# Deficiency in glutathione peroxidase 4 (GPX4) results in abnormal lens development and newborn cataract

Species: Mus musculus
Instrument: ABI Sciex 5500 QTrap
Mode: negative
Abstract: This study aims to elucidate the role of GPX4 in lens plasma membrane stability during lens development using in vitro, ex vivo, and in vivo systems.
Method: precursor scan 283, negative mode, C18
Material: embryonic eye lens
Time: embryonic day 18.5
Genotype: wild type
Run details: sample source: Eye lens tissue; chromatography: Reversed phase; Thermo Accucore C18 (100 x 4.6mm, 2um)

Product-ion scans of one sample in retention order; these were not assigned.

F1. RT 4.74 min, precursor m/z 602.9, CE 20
```text
- 369.0   29.9
- 379.0   28.5
- 391.0   32.6
- 393.0   26.4
- 419.0   34.7
- 436.9   29.9
- 439.0   27.8
- 462.8   39.6
- 473.1   42.4
- 502.9   33.3
- 522.9   47.9
- 562.9   38.9
- 582.9   29.2
- 602.9   100.0
```

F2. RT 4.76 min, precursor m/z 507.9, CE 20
```text
- 122.0   13.1
- 211.0   23.8
- 251.0   14.8
- 297.5   20.5
- 324.0   18.0
- 336.0   24.6
- 344.0   19.7
- 387.9   13.1
- 407.9   14.8
- 415.9   14.8
- 447.9   56.5
- 468.0   39.4
- 488.0   57.4
- 507.9   100.0
```

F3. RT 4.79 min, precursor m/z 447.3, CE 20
```text
- 282.9   10.6
- 301.0   9.9
- 303.0   21.0
- 319.0   11.9
- 323.0   33.9
- 341.0   13.1
- 342.9   9.1
- 346.9   15.3
- 361.0   11.7
- 367.0   30.3
- 386.9   24.3
- 406.9   30.1
- 426.9   33.0
- 446.9   100.0
```

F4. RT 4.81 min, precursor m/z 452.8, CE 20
```text
- 255.2   28.9
- 256.3   59.0
- 305.0   9.0
- 307.0   10.2
- 309.0   10.2
- 345.0   23.4
- 352.9   27.3
- 367.0   9.4
- 368.9   13.7
- 372.9   22.7
- 392.9   27.0
- 412.9   45.7
- 432.9   23.4
- 452.9   100.0
```

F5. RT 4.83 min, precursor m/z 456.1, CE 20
```text
- 159.0   13.0
- 312.0   44.4
- 323.8   10.5
- 332.1   27.1
- 348.9   17.3
- 368.0   14.8
- 369.9   11.1
- 371.9   11.1
- 376.0   14.8
- 377.9   13.6
- 396.0   36.4
- 415.9   22.8
- 428.0   12.3
- 456.0   100.0
```

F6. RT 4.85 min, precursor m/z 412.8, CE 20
```text
- 155.1   4.8
- 288.9   4.6
- 307.0   10.1
- 309.0   7.6
- 312.9   7.3
- 333.0   15.1
- 345.0   11.8
- 349.0   8.5
- 353.0   30.2
- 373.0   26.2
- 385.0   4.9
- 392.9   34.5
- 394.8   14.6
- 412.9   100.0
```

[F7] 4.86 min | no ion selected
```text
- 489.3   100.0
- 920.0   3.8
```

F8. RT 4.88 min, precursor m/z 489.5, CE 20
```text
- 283.1   100.0
- 489.2   63.9
```

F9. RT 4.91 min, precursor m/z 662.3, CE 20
```text
- 283.1   100.0
- 329.0   4.4
- 368.0   3.8
- 386.9   3.3
- 397.9   4.6
- 399.0   3.8
- 489.2   59.2
- 562.8   3.3
- 601.9   4.0
```

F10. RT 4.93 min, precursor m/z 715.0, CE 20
```text
- 470.9   25.0
- 490.9   27.4
- 508.9   17.2
- 510.9   23.7
- 530.9   17.2
- 547.0   17.2
- 571.0   22.6
- 574.9   21.5
- 614.9   22.3
- 634.9   23.9
- 654.9   19.1
- 674.9   29.0
- 694.8   38.5
- 714.9   100.0
```

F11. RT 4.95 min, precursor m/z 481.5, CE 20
```text
- 205.0   9.6
- 225.0   8.0
- 255.2   54.6
- 256.2   100.0
- 307.9   8.0
- 316.9   6.9
- 318.0   6.7
- 323.0   5.4
- 334.1   6.5
- 343.1   6.9
- 402.0   5.6
- 441.9   7.9
- 481.2   16.7
- 481.9   15.3
```

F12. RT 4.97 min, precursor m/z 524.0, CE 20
```text
- 153.0   7.2
- 225.0   6.7
- 255.2   100.0
- 267.0   10.1
- 306.9   10.1
- 322.1   10.1
- 332.0   10.1
- 419.9   20.7
- 423.8   8.7
- 477.6   10.1
- 478.1   77.9
- 484.0   7.2
- 523.8   9.1
- 524.2   51.9
```
